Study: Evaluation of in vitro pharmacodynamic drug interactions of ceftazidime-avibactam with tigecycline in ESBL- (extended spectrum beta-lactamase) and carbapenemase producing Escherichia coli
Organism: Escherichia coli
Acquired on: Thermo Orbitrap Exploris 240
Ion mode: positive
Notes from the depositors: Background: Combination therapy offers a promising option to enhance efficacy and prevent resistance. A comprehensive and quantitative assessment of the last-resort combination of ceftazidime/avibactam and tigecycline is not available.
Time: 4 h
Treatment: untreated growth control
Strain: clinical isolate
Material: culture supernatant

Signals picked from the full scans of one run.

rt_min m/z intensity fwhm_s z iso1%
4.14 431.229 7.8e5 8 - -
4.14 392.193 7.4e5 7 - -
4.14 84.081 6.0e5 16 - -
4.15 229.109 2.1e6 8 - -
4.15 265.138 1.5e6 19 - -
4.17 340.169 5.7e5 14 - -
4.17 412.211 5.5e5 10 - -
4.18 361.195 2.3e6 36 1 10
4.18 74.060 8.4e5 30 - -
4.20 548.284 9.3e5 29 - -
4.20 273.155 5.4e5 22 - -
4.23 229.144 3.2e6 21 1 12
4.25 635.411 4.2e6 14 1 35
4.26 120.081 4.8e6 8 - -
4.26 416.215 1.3e6 15 - -
4.28 74.071 5.4e6 8 - -
4.28 583.391 1.4e6 7 1 31
4.28 267.110 1.1e6 13 - -
4.28 656.365 1.0e6 20 1 42
4.29 183.149 2.1e6 26 1 18
4.29 587.386 1.9e6 7 1 37
4.29 432.189 1.6e6 15 - -
4.29 467.297 8.8e5 7 - -
4.29 669.396 7.5e5 11 1 65
4.29 558.313 6.8e5 14 - -
4.31 228.416 1.2e6 23 - -
4.32 251.136 2.1e6 17 - -
4.34 229.173 1.7e6 18 - -
4.34 229.138 1.3e6 7 - -
4.34 543.360 1.2e6 7 - -
4.34 346.233 8.6e5 12 - -
4.34 71.067 5.8e5 20 - -
4.35 539.318 6.4e6 26 1 30
4.35 229.109 2.9e6 8 - -
4.35 457.302 2.7e6 41 1 27
4.35 607.380 9.1e5 9 1 28
4.37 229.202 3.2e6 11 1 15
4.39 698.444 1.9e6 18 1 51
4.39 742.470 1.8e6 20 1 35
4.40 229.168 1.6e6 13 - -
4.40 334.179 9.7e5 14 - -
4.40 562.326 8.6e5 8 - -
4.40 492.278 7.3e5 15 - -
4.40 561.300 5.2e5 20 - -
4.42 536.305 1.3e6 18 - -
4.42 181.097 1.2e6 14 - -
4.42 611.375 8.4e5 16 - -
4.43 231.154 7.4e5 24 - -
4.45 578.321 1.0e6 39 - -
4.45 701.443 8.6e5 19 - -
4.46 417.216 2.3e6 16 - -
4.46 243.183 1.4e6 10 - -
4.46 755.501 1.1e6 11 - -
4.48 711.475 1.6e6 11 1 43
4.48 60.044 6.9e5 6 - -
4.49 225.160 3.9e6 12 1 23
4.49 473.296 3.6e6 19 - -
4.49 714.475 7.8e5 7 - -
4.49 613.355 6.0e5 10 - -
4.51 229.149 5.9e6 6 - -
4.51 212.074 1.8e6 15 - -
4.51 214.086 1.8e6 9 1 16
4.51 358.208 1.6e6 11 - -
4.51 229.200 1.4e6 7 - -
4.51 516.329 1.3e6 16 - -
4.51 132.097 1.0e6 6 - -
4.51 297.155 7.9e5 10 - -
4.51 620.364 7.5e5 19 - -
4.51 591.353 6.6e5 12 - -
4.51 543.386 5.8e5 8 - -
4.53 201.123 3.8e6 15 1 16
4.53 221.092 1.4e6 18 - -
4.53 552.279 1.2e6 21 - -
4.53 173.140 6.7e5 8 - -
4.53 756.504 6.1e5 9 - -
4.53 633.396 5.4e5 10 - -
4.54 173.128 3.7e6 14 - -
4.54 158.096 1.8e6 7 - -
4.54 559.381 9.4e5 19 - -
4.54 474.300 9.2e5 22 - -
4.54 508.252 8.5e5 16 - -
4.54 505.276 6.0e5 20 - -
4.56 663.428 1.7e6 16 1 34
4.56 685.409 6.7e5 14 1 50
4.57 392.218 2.2e6 19 1 22
4.57 297.171 6.5e5 6 - -
4.57 374.228 6.0e5 14 - -
4.57 167.083 5.9e5 6 - -
4.59 626.375 2.0e6 13 1 33
4.59 433.244 8.8e5 15 1 28
4.60 72.081 1.9e6 4 - -
4.60 103.054 1.6e6 7 - -
4.60 166.081 1.5e6 8 - -
4.60 295.153 8.6e5 8 - -
4.60 503.270 7.5e5 14 - -
4.60 130.097 7.4e5 12 - -
4.60 297.126 6.2e5 12 - -
4.62 423.260 3.5e6 26 1 26
4.62 302.207 1.6e6 17 - -
4.62 296.162 7.2e5 9 - -
4.62 354.213 5.3e5 15 - -
4.63 287.171 2.5e6 17 1 20
4.63 557.296 1.8e6 10 - -
4.63 530.354 1.6e6 35 - -
4.63 589.322 1.2e6 8 1 49
4.63 207.087 8.8e5 20 - -
4.63 732.428 6.7e5 15 - -
4.63 278.138 6.2e5 10 - -
4.63 554.318 6.0e5 20 - -
4.65 311.102 6.4e6 9 1 21
4.65 523.312 3.1e6 10 1 29
4.65 666.333 7.9e5 6 1 41
4.66 333.221 6.2e6 24 - -
4.66 72.081 2.0e6 13 - -
4.66 564.338 1.4e6 12 - -
4.66 263.125 1.2e6 7 - -
4.66 263.156 7.3e5 5 - -
4.66 566.271 5.2e5 8 - -
4.68 166.081 3.0e6 9 - -
4.68 136.076 1.4e6 9 - -
4.68 600.323 1.2e6 26 - -
4.68 355.203 7.0e5 18 - -
4.68 317.147 7.0e5 7 - -
4.68 620.292 6.0e5 10 - -
4.68 271.165 5.8e5 7 - -
4.70 370.174 5.6e6 15 - -
4.70 187.144 3.7e6 11 1 17
4.70 103.054 3.1e6 6 - -
4.70 546.349 2.3e6 33 1 26
4.70 596.355 1.4e6 13 - -
4.70 542.354 1.1e6 9 - -
4.70 562.370 9.6e5 26 - -
4.70 250.130 8.9e5 19 - -
4.70 387.084 8.4e5 12 - -
4.70 471.292 8.2e5 21 - -
4.70 557.365 6.2e5 14 - -
4.70 355.233 6.1e5 23 - -
4.70 614.271 6.1e5 7 - -
4.70 558.300 5.8e5 9 - -
4.70 302.132 5.3e5 9 - -
4.70 60.044 5.2e5 9 - -
4.71 523.239 9.9e5 15 - -
4.71 414.234 5.6e5 51 - -
4.73 263.129 6.4e6 11 1 15
4.73 314.207 2.5e6 24 - -
4.73 263.080 2.1e6 17 - -
4.73 120.084 9.1e5 12 - -
4.73 118.065 7.2e5 11 - -
4.73 565.342 7.0e5 6 - -
4.73 586.308 6.0e5 15 - -
4.73 334.224 5.5e5 11 - -
4.73 305.160 5.0e5 9 - -
4.74 491.286 4.3e6 16 1 28
4.74 354.200 3.9e6 19 - -
4.74 537.255 2.5e6 18 - -
4.74 263.153 1.7e6 17 - -
4.74 371.177 1.2e6 10 - -
4.74 104.053 5.5e5 16 - -
4.76 166.082 5.9e6 6 - -
4.76 166.090 5.0e6 7 1 20
4.76 288.148 3.2e6 8 - -
4.76 120.078 1.9e6 16 - -
4.76 229.148 1.7e6 16 - -
4.76 166.115 1.4e6 11 - -
4.76 86.094 1.2e6 25 - -
4.76 443.250 5.9e5 15 - -
4.76 159.113 5.1e5 18 - -
4.77 103.054 4.5e6 5 1 12
4.77 126.101 2.7e6 15 - -
4.77 167.083 2.2e6 16 - -
4.77 576.338 2.0e6 17 1 36
4.77 228.418 1.3e6 30 - -
4.77 266.146 1.0e6 12 - -
4.77 192.102 7.3e5 20 - -
4.77 171.103 6.7e5 14 - -
4.77 71.067 6.0e5 13 - -
4.77 548.309 5.2e5 8 - -
4.79 149.060 6.3e6 17 1 12
4.79 131.049 4.1e6 12 1 14
4.79 65.785 2.2e6 16 - -
4.79 107.049 1.2e6 14 - -
4.79 178.086 8.3e5 14 - -
4.79 245.128 8.1e5 18 - -
4.79 547.252 7.9e5 11 - -
4.79 217.133 5.9e5 18 - -
4.80 285.121 3.2e6 14 - -
4.80 580.333 2.0e6 32 1 30
4.80 190.086 1.8e6 15 - -
4.80 538.258 7.5e5 17 - -
4.82 305.174 2.7e6 11 - -
4.82 263.159 1.2e6 11 - -
4.82 263.083 1.2e6 13 - -
4.82 481.265 1.0e6 7 - -
4.82 65.785 7.7e5 15 - -
4.82 166.098 7.4e5 9 - -
4.83 525.270 5.6e6 13 1 34
4.83 301.095 3.7e6 15 - -
4.83 509.239 1.5e6 8 1 26
4.83 248.111 8.8e5 13 - -
4.83 267.110 7.9e5 22 - -
